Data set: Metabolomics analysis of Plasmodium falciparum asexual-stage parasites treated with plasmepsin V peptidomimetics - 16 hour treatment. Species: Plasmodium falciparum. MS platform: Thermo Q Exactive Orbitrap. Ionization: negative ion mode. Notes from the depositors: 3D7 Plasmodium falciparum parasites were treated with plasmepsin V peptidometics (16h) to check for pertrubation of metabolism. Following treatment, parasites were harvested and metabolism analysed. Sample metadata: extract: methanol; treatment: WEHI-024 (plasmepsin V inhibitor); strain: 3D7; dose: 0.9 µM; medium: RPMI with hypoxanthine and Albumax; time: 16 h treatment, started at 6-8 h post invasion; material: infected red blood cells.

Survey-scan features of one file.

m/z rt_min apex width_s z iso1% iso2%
860.051 8.47 1.3e5 7 - - -
240.085 8.47 9.6e4 4 - - -
944.023 8.47 9.5e4 16 - - -
122.958 8.49 1.4e5 40 - - -
314.919 8.49 1.4e5 85 - - -
667.925 8.50 1.1e5 6 - - -
487.306 8.50 8.1e4 6 - - -
188.922 8.52 2.6e5 126 - - -
228.908 8.52 2.0e5 123 - - -
102.990 8.52 1.4e5 119 - - -
377.983 8.52 1.0e5 14 - - -
739.762 8.52 7.9e4 8 - - -
844.728 8.55 3.2e5 118 - - -
877.710 8.55 2.4e5 29 - - -
873.383 8.55 1.3e5 13 - - -
895.369 8.55 1.2e5 15 - - -
633.297 8.55 7.6e4 7 - - -
792.247 8.56 9.7e4 7 - - -
195.033 8.58 1.6e5 12 - - -
643.798 8.58 1.1e5 18 - - -
143.035 8.58 9.0e4 5 - - -
185.082 8.58 8.7e4 9 - - -
860.049 8.60 1.5e5 16 - - -
163.964 8.60 1.0e5 10 - - -
334.918 8.60 6.1e4 10 - - -
249.055 8.61 2.9e5 19 - - -
537.832 8.61 1.5e5 14 - - -
833.744 8.61 1.0e5 13 - - -
601.806 8.63 1.9e5 21 - - -
732.095 8.63 1.8e5 11 - - -
515.850 8.63 1.4e5 8 - - -
826.732 8.63 1.2e5 13 - - -
486.854 8.63 7.6e4 11 - - -
791.743 8.64 3.2e5 113 - - -
526.832 8.64 2.1e5 88 - - -
1001.335 8.64 1.3e5 24 - - -
94.981 8.66 2.5e5 224 - - -
789.406 8.66 1.8e5 20 - - -
580.814 8.66 8.0e4 21 - - -
122.958 8.67 1.7e5 15 - - -
